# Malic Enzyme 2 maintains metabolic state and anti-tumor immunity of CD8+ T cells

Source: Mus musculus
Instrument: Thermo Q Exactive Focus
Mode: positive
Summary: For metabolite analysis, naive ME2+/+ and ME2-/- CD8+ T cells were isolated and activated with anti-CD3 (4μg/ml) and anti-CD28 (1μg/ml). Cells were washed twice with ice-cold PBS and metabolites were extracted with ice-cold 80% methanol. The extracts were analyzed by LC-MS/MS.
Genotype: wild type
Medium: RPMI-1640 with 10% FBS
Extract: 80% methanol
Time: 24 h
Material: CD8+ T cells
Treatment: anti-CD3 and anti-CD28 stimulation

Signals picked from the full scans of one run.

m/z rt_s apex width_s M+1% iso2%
174.972 211 1.5e5 9 - -
156.069 211 1.5e5 6 - -
138.058 211 1.3e5 7 - -
223.045 211 1.2e5 7 - -
374.735 211 1.2e5 7 - -
197.988 211 1.2e5 11 - -
80.948 212 1.5e6 14 - -
82.945 212 5.2e5 15 - -
496.340 212 5.1e5 8 29 -
196.865 212 2.7e5 10 - -
198.862 212 2.4e5 10 - -
138.906 212 2.1e5 9 - -
372.738 212 1.4e5 7 - -
316.776 212 1.1e5 7 - -
98.919 213 1.2e5 13 - -
353.091 214 1.2e5 6 - -
227.183 215 2.9e5 11 - -
140.903 215 1.3e5 11 - -
180.175 215 1.1e5 10 - -
456.126 215 7.7e5 8 - -
353.116 215 4.7e5 8 19 -
156.984 215 3.8e5 16 - -
533.128 215 3.3e5 8 - -
281.095 215 3.1e5 5 - -
332.331 215 2.6e5 5 20 -
400.342 215 2.4e5 4 - -
534.119 215 1.9e5 8 - -
414.300 215 1.8e5 5 - -
115.957 215 1.5e5 12 - -
347.254 215 1.2e5 9 - -
101.071 216 2.7e5 41 - -
696.438 216 1.6e5 7 37 -
158.981 216 1.4e5 16 - -
565.363 216 1.1e5 8 - -
652.412 217 2.4e5 7 30 -
104.107 232 1.5e6 15 - -
782.570 232 3.5e5 13 51 15
104.107 239 1.6e6 5 - -
246.243 254 2.7e5 16 - -
104.107 255 2.3e6 61 - -
290.269 256 1.9e5 14 - -
516.208 256 1.9e5 24 - -
156.138 258 1.3e5 18 - -
165.021 261 1.1e5 46 - -
724.529 263 1.5e5 40 56 -
218.211 263 1.3e5 24 - -
766.539 269 1.4e5 32 - -
740.523 272 1.1e5 40 50 -
886.632 272 2.5e5 15 58 -
854.569 272 1.7e5 15 57 -
858.601 273 9.1e5 16 57 29
856.585 275 2.4e5 18 62 -
830.569 278 4.2e5 17 61 -
833.588 279 5.9e5 14 - -
818.606 280 1.4e5 15 49 -
836.616 281 6.0e5 16 - -
861.620 281 1.3e5 16 67 -
834.601 282 1.4e6 14 48 -
189.058 282 1.3e5 130 - -
832.585 283 1.0e6 16 - -
794.606 283 8.3e5 15 52 15
89.843 283 2.7e5 15 - -
837.620 283 3.4e5 15 33 12
766.575 283 1.4e5 20 - -
792.591 284 2.9e5 14 56 -
804.552 285 3.6e5 12 47 -
794.570 285 2.8e5 18 56 -
89.954 285 1.3e5 14 - -
89.619 285 1.1e5 11 - -
780.554 286 1.2e6 14 50 -
90.067 286 1.4e5 13 - -
768.590 287 7.5e5 14 52 13
87.064 288 2.5e5 13 - -
796.585 288 2.3e5 14 - -
86.952 289 5.1e5 14 - -
778.538 289 1.2e5 11 - -
768.555 290 3.9e5 13 48 -
813.617 291 1.1e5 18 - -
754.538 292 6.5e5 13 49 -
98.071 294 3.7e5 84 - -
784.583 295 2.2e6 17 48 -
358.368 295 3.0e5 20 - -
756.554 296 6.5e5 12 - -
712.529 296 1.7e5 10 30 -
757.558 300 2.9e5 15 - -
84.286 300 1.5e5 15 - -
744.590 300 1.3e5 16 48 -
760.586 301 1.8e6 16 43 -
733.557 302 8.9e5 15 21 -
330.337 302 1.5e5 22 33 -
744.555 302 1.1e5 16 61 -
730.538 303 4.6e5 16 43 -
746.570 303 1.9e5 16 53 -
762.592 304 2.0e5 17 - -
732.554 305 1.9e6 15 - -
718.540 305 2.4e5 22 50 -
735.574 306 1.1e5 23 - -
704.523 309 2.9e5 13 43 -
86.096 310 6.0e5 247 - -
706.539 310 4.4e5 15 40 -
